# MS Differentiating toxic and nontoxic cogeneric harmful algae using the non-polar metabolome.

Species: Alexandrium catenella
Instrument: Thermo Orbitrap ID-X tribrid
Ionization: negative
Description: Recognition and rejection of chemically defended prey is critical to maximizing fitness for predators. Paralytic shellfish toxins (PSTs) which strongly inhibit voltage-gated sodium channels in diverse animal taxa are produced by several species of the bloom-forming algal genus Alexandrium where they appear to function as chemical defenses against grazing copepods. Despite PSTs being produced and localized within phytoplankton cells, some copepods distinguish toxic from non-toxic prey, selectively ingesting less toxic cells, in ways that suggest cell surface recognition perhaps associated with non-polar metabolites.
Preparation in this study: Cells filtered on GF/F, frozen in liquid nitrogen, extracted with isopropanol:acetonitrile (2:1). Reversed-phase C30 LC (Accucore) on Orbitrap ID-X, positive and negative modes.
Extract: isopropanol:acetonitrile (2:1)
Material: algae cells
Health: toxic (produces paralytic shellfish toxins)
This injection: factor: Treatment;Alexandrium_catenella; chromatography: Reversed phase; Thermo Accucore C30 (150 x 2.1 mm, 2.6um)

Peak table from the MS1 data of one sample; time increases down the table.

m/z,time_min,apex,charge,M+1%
791.543,3.58,4.5e5,1,49
894.588,3.58,3.0e5,1,62
1981.267,3.58,2.4e5,1,126
1634.192,3.59,3.5e5,1,108
743.487,3.60,4.7e5,1,51
951.235,3.60,4.5e5,1,78
874.536,3.60,3.8e5,1,41
972.604,3.60,3.5e5,-,-
700.492,3.60,2.2e5,-,-
764.545,3.60,1.2e5,-,-
1851.226,3.60,9.2e4,1,64
892.534,3.60,9.0e4,-,-
766.524,3.61,2.8e5,1,36
842.562,3.61,1.9e5,1,65
1741.138,3.61,1.4e5,1,130
793.494,3.61,8.9e4,-,-
930.632,3.62,2.9e5,1,52
701.500,3.62,1.8e5,-,-
794.509,3.62,1.5e5,-,-
1611.094,3.62,1.3e5,1,75
817.514,3.63,2.8e5,1,58
905.544,3.63,1.3e5,1,58
999.498,3.64,3.1e5,1,65
949.507,3.64,2.1e5,1,54
538.350,3.64,1.3e5,-,-
1633.079,3.64,1.1e5,1,106
759.482,3.64,1.0e5,1,50
1213.694,3.64,9.6e4,-,-
864.546,3.65,5.3e5,1,42
696.542,3.65,4.0e5,1,54
837.498,3.65,3.3e5,1,48
910.536,3.65,2.7e5,1,47
786.530,3.65,2.3e5,1,45
826.533,3.65,2.3e5,1,47
810.520,3.65,2.0e5,1,49
806.543,3.65,1.8e5,1,55
764.530,3.65,1.7e5,-,-
730.488,3.65,1.2e5,1,48
917.545,3.65,9.5e4,1,47
683.485,3.65,9.5e4,-,-
662.500,3.66,3.0e5,1,40
686.513,3.66,9.7e4,1,54
1327.689,3.66,8.4e4,1,87
433.263,3.67,1.3e5,-,-
776.477,3.67,1.1e5,-,-
919.558,3.68,4.4e5,1,54
835.569,3.68,4.2e5,1,54
833.554,3.68,2.6e5,1,62
660.461,3.68,1.8e5,1,28
308.998,3.68,1.6e5,-,-
723.465,3.68,1.6e5,1,33
455.014,3.68,1.4e5,-,-
728.519,3.68,1.3e5,-,-
702.503,3.68,1.2e5,-,-
907.535,3.68,1.1e5,1,55
795.527,3.68,1.1e5,-,-
811.464,3.68,8.9e4,-,-
483.009,3.68,8.7e4,-,-
915.596,3.68,8.7e4,1,38
709.501,3.69,3.6e5,1,55
958.611,3.69,2.9e5,1,44
702.471,3.69,2.2e5,1,30
455.422,3.69,2.0e5,-,-
1045.576,3.69,1.9e5,1,93
897.589,3.69,1.8e5,1,74
467.422,3.69,1.6e5,-,-
814.470,3.69,1.5e5,1,44
423.007,3.69,1.2e5,-,-
405.017,3.69,1.2e5,-,-
515.016,3.69,8.7e4,-,-
433.012,3.69,8.4e4,-,-
703.458,3.70,4.6e5,1,42
817.436,3.70,4.5e5,1,60
821.482,3.70,1.8e5,1,57
847.569,3.70,1.7e5,1,41
727.516,3.70,1.7e5,-,-
345.104,3.70,1.6e5,-,-
1093.302,3.70,1.5e5,-,-
562.447,3.70,1.3e5,-,-
913.498,3.70,1.2e5,-,-
513.465,3.70,1.2e5,-,-
693.429,3.70,1.1e5,1,53
268.986,3.70,9.0e4,-,-
770.498,3.71,2.1e5,1,41
381.337,3.71,1.3e5,-,-
815.453,3.71,1.2e5,1,49
794.543,3.71,1.1e5,-,-
716.487,3.71,8.9e4,-,-
695.525,3.71,8.9e4,-,-
811.497,3.71,8.4e4,-,-
746.506,3.72,4.1e5,1,48
794.514,3.72,4.0e5,-,-
664.516,3.72,3.3e5,1,41
582.473,3.72,2.5e5,1,39
732.503,3.72,1.7e5,1,44
746.469,3.72,1.7e5,-,-
806.498,3.72,1.4e5,-,-
159.975,3.72,1.1e5,-,-
696.451,3.72,1.1e5,-,-
204.989,3.72,1.1e5,-,-
885.585,3.72,1.0e5,-,-
887.562,3.72,9.7e4,-,-
473.005,3.72,9.2e4,-,-
299.099,3.73,3.8e5,-,-
778.493,3.73,2.9e5,1,51
902.637,3.73,2.1e5,1,52
1239.652,3.73,1.8e5,1,59
715.498,3.73,1.7e5,1,43
373.010,3.73,1.4e5,-,-
608.246,3.73,1.3e5,-,-
887.600,3.73,1.1e5,-,-
654.487,3.73,1.0e5,-,-
968.683,3.73,8.5e4,-,-
1013.514,3.74,3.0e5,1,83
861.498,3.74,1.0e5,-,-
816.519,3.75,5.0e5,1,54
1071.633,3.75,4.9e5,1,59
903.596,3.75,2.1e5,1,37
842.579,3.75,1.9e5,1,61
1005.610,3.75,1.0e5,1,92
358.994,3.75,9.9e4,-,-
787.471,3.75,8.9e4,-,-
1009.611,3.75,2.8e5,1,50
906.632,3.75,2.2e5,1,67
1043.561,3.75,1.5e5,1,87
795.518,3.75,1.4e5,-,-
933.504,3.75,1.1e5,1,79
626.482,3.75,9.3e4,-,-
905.544,3.75,8.7e4,-,-
794.488,3.76,2.7e5,1,58
635.453,3.76,2.6e5,1,38
815.532,3.76,2.4e5,1,52
714.491,3.76,2.2e5,-,-
887.514,3.76,1.7e5,1,73
809.498,3.76,1.3e5,1,47
634.505,3.76,1.1e5,-,-
693.471,3.76,8.6e4,-,-
1027.583,3.77,4.8e5,1,52
1303.999,3.77,3.0e5,1,85
1566.093,3.77,3.0e5,1,99
949.567,3.77,2.8e5,1,45
748.498,3.77,2.8e5,1,47
670.482,3.77,1.5e5,-,-
231.932,3.77,1.1e5,-,-
1197.681,3.77,9.6e4,-,-
630.474,3.78,4.5e5,1,39
765.516,3.78,4.0e5,1,44
609.521,3.78,2.3e5,1,37
830.535,3.78,2.2e5,1,57
732.482,3.78,2.1e5,1,51
1031.635,3.78,1.2e5,1,98
1451.093,3.79,2.5e5,1,113
351.008,3.79,9.5e4,-,-
1566.967,3.79,9.0e4,-,-
1759.193,3.80,3.9e5,1,115
1097.649,3.80,3.6e5,1,60
705.489,3.80,1.6e5,1,53
888.552,3.80,1.0e5,1,51
784.561,3.81,1.6e5,-,-
173.436,3.82,1.6e5,-,-
879.595,3.83,3.7e5,1,54
784.573,3.84,2.0e5,1,52
1519.087,3.84,1.3e5,1,78
837.652,3.85,1.6e5,-,-
851.624,3.85,1.4e5,-,-
784.552,3.85,1.4e5,-,-
538.449,3.85,1.3e5,-,-
838.643,3.85,8.5e4,-,-
1544.161,3.86,1.4e5,1,135
1712.181,3.86,1.3e5,1,81
793.559,3.86,2.7e5,1,61
836.574,3.86,1.2e5,-,-
716.487,3.87,1.6e5,1,50
785.565,3.87,9.7e4,-,-
847.521,3.87,8.8e4,1,64
1545.098,3.88,2.1e5,1,81
731.505,3.88,1.4e5,1,57
1772.223,3.88,1.0e5,1,112
1714.188,3.88,8.5e4,-,-
808.559,3.89,1.3e5,1,69
776.517,3.89,1.3e5,-,-
746.543,3.89,1.2e5,-,-
586.329,3.89,1.1e5,-,-
958.574,3.89,9.2e4,-,-
639.495,3.90,4.4e5,1,43
765.482,3.90,3.7e5,1,52
816.564,3.90,2.8e5,1,36
631.334,3.90,2.0e5,1,26
795.518,3.90,1.8e5,1,59
926.620,3.90,1.8e5,1,33
637.516,3.90,1.3e5,1,51
619.375,3.90,1.1e5,-,-
916.595,3.90,9.6e4,-,-
669.450,3.91,4.2e5,1,41
1543.084,3.91,2.4e5,1,103
901.616,3.91,9.1e4,-,-
983.503,3.92,4.2e5,1,72
772.558,3.92,4.0e5,1,50
664.440,3.92,1.6e5,-,-
770.579,3.93,2.0e5,1,43
817.514,3.93,1.6e5,1,59
899.601,3.93,1.1e5,-,-
469.402,3.94,1.4e5,-,-
1615.129,3.94,9.5e4,1,123
821.534,3.94,8.9e4,-,-
788.545,3.95,4.0e5,1,53
795.527,3.95,4.0e5,1,42
746.497,3.95,3.8e5,1,33
1043.561,3.95,3.5e5,1,75
793.515,3.95,2.8e5,-,-
862.626,3.95,1.9e5,1,66
756.563,3.95,1.4e5,1,51
1560.027,3.95,1.3e5,1,134
714.491,3.95,1.3e5,-,-
671.510,3.95,1.2e5,1,41
644.489,3.95,1.1e5,-,-
650.373,3.95,9.4e4,-,-
1123.664,3.96,4.5e5,1,68
765.488,3.96,3.4e5,1,43
1632.071,3.96,3.1e5,1,92
851.508,3.96,2.0e5,1,60
1077.598,3.96,1.6e5,-,-
929.525,3.96,1.5e5,1,53
1780.146,3.96,1.3e5,1,88
915.457,3.96,1.1e5,-,-
1013.513,3.96,1.1e5,1,99
798.537,3.96,1.1e5,-,-
399.009,3.96,8.6e4,-,-
231.932,3.97,1.4e5,-,-
996.657,3.97,1.4e5,1,74
687.472,3.98,5.3e5,1,35
951.507,3.98,1.0e5,1,53
933.575,3.98,1.0e5,1,60
1078.602,3.99,1.3e5,-,-
772.513,3.99,1.2e5,-,-
1592.077,3.99,1.0e5,1,105
1239.972,3.99,3.9e5,1,68
712.492,3.99,1.7e5,-,-
697.526,3.99,1.6e5,1,53
691.490,3.99,1.6e5,1,51
1265.983,3.99,1.4e5,1,45
786.530,3.99,1.3e5,1,43
769.547,3.99,1.3e5,-,-
864.546,3.99,1.1e5,1,81
1107.318,3.99,1.1e5,-,-
966.668,3.99,1.0e5,1,79
935.520,3.99,1.0e5,-,-
486.428,4.00,4.7e5,1,24
981.487,4.00,2.6e5,1,83
889.530,4.00,2.5e5,1,43
811.514,4.00,2.0e5,1,61
963.603,4.00,1.5e5,1,64
156.981,4.00,1.1e5,-,-
918.547,4.00,8.8e4,-,-
159.975,4.01,2.7e5,-,-
623.536,4.01,2.6e5,1,50
911.482,4.01,2.2e5,1,66
1409.958,4.01,1.8e5,1,94
949.570,4.01,1.1e5,1,75
581.420,4.01,1.1e5,-,-
784.574,4.01,1.0e5,-,-
649.449,4.01,8.8e4,-,-
1035.626,4.02,1.2e5,1,70
218.989,4.02,8.9e4,-,-
401.005,4.02,8.4e4,-,-
850.569,4.03,3.2e5,1,52
792.286,4.03,8.8e4,-,-
761.498,4.03,8.6e4,-,-
889.577,4.04,1.8e5,1,47
917.544,4.04,1.5e5,-,-
839.514,4.04,8.4e4,1,67
1025.254,4.05,3.6e5,1,89
719.466,4.05,9.6e4,1,48
1173.763,4.05,9.4e4,1,103
875.562,4.05,9.3e4,-,-
596.489,4.05,8.5e4,-,-
910.560,4.06,9.8e4,-,-
1221.783,4.07,1.4e5,1,86
931.582,4.07,9.5e4,-,-
746.467,4.08,1.9e5,1,76
815.495,4.08,1.1e5,1,51
561.419,4.08,1.1e5,-,-
586.483,4.09,2.7e5,1,57
796.594,4.09,2.3e5,1,48
1610.017,4.09,1.2e5,1,111
199.805,4.10,5.1e5,-,-
882.559,4.10,1.4e5,1,65
969.524,4.10,1.2e5,1,93
1593.110,4.10,1.0e5,1,135
791.497,4.10,8.6e4,-,-
667.527,4.11,1.8e5,1,43
1448.034,4.11,1.7e5,1,86
661.468,4.11,9.5e4,-,-
384.994,4.11,8.5e4,-,-
759.518,4.11,4.5e5,1,40
1588.037,4.11,4.4e5,1,96
1009.591,4.11,3.0e5,1,45
674.476,4.11,2.9e5,1,49
1381.006,4.11,2.9e5,1,90
689.488,4.11,2.9e5,1,50
731.489,4.11,2.5e5,1,67
700.477,4.11,1.7e5,-,-
651.531,4.11,1.5e5,1,38
1041.545,4.11,1.5e5,1,71
1015.529,4.11,1.3e5,1,68
929.490,4.11,1.3e5,1,66
701.500,4.11,1.2e5,1,52
649.479,4.11,1.2e5,-,-
170.833,4.12,4.5e5,-,-
495.454,4.12,3.2e5,-,-
775.497,4.12,3.1e5,1,52
168.836,4.12,2.4e5,-,-
172.832,4.12,1.4e5,-,-
173.435,4.12,1.3e5,-,-
1151.956,4.12,1.3e5,1,100
174.829,4.12,1.2e5,-,-
935.554,4.12,1.2e5,1,70
995.632,4.12,1.2e5,-,-
200.859,4.12,1.2e5,-,-
991.581,4.12,1.1e5,-,-
1000.537,4.12,1.0e5,-,-
153.868,4.12,8.9e4,-,-
201.802,4.12,8.7e4,-,-
1034.525,4.13,5.0e5,1,61
172.830,4.13,2.3e5,-,-
937.587,4.13,8.5e4,-,-
1571.055,4.14,2.8e5,1,98
1059.592,4.14,1.6e5,1,89
880.550,4.14,1.4e5,1,52
600.440,4.14,1.1e5,-,-
999.534,4.14,1.0e5,-,-
889.529,4.14,9.1e4,-,-
254.987,4.14,8.6e4,-,-
889.549,4.15,4.5e5,1,62
814.525,4.15,1.9e5,-,-
892.540,4.15,1.7e5,1,69
817.548,4.15,1.4e5,1,68
812.509,4.16,1.9e5,1,49
887.517,4.16,1.1e5,1,41
1597.071,4.16,9.2e4,1,99
678.456,4.16,8.9e4,-,-
890.525,4.17,4.0e5,1,46
825.546,4.17,2.6e5,-,-
1125.713,4.17,2.0e5,1,80
936.515,4.17,1.9e5,1,70
776.532,4.17,1.5e5,1,55
665.511,4.17,9.7e4,-,-
958.512,4.17,8.8e4,-,-
728.507,4.19,3.1e5,1,49
821.525,4.19,9.2e4,-,-
173.436,4.19,8.7e4,-,-
823.499,4.20,8.9e4,1,71
852.584,4.20,8.7e4,-,-
801.549,4.21,1.7e5,-,-
861.560,4.21,1.4e5,-,-
906.556,4.21,1.4e5,1,57
583.414,4.21,1.3e5,-,-
870.592,4.21,9.6e4,-,-
764.568,4.23,1.9e5,1,55
838.551,4.23,1.4e5,1,65
946.549,4.23,9.5e4,-,-
724.573,4.23,4.5e5,1,44
800.545,4.23,2.8e5,-,-
792.561,4.23,2.3e5,1,47
924.552,4.23,1.1e5,1,70
714.544,4.23,9.8e4,-,-
771.527,4.23,8.5e4,-,-
620.489,4.24,4.0e5,1,28
908.611,4.24,2.1e5,1,56
832.616,4.25,4.1e5,1,55
917.544,4.25,2.7e5,1,73
846.610,4.25,2.1e5,1,65
711.484,4.25,1.5e5,1,64
688.477,4.25,1.4e5,1,51
609.484,4.26,2.8e5,1,32
675.465,4.26,2.2e5,1,54
600.498,4.26,1.5e5,-,-
758.579,4.26,1.5e5,1,47
834.541,4.26,1.3e5,1,47
821.467,4.27,1.2e5,1,56
787.514,4.28,3.1e5,-,-
751.496,4.28,2.8e5,1,45
828.621,4.28,1.9e5,1,48
849.514,4.28,1.6e5,1,50
743.452,4.28,9.2e4,-,-
351.008,4.28,8.8e4,-,-
967.508,4.28,8.7e4,-,-
496.457,4.28,8.7e4,-,-
408.991,4.28,8.4e4,-,-
911.520,4.29,3.1e5,1,60
383.353,4.29,3.0e5,-,-
1041.545,4.29,1.3e5,1,80
949.621,4.29,1.0e5,-,-
819.484,4.29,9.4e4,-,-
1057.576,4.29,9.2e4,-,-
587.013,4.29,8.7e4,-,-
368.999,4.29,8.6e4,-,-
922.551,4.30,4.0e5,1,52
1355.720,4.30,2.1e5,1,63
806.543,4.30,2.0e5,1,38
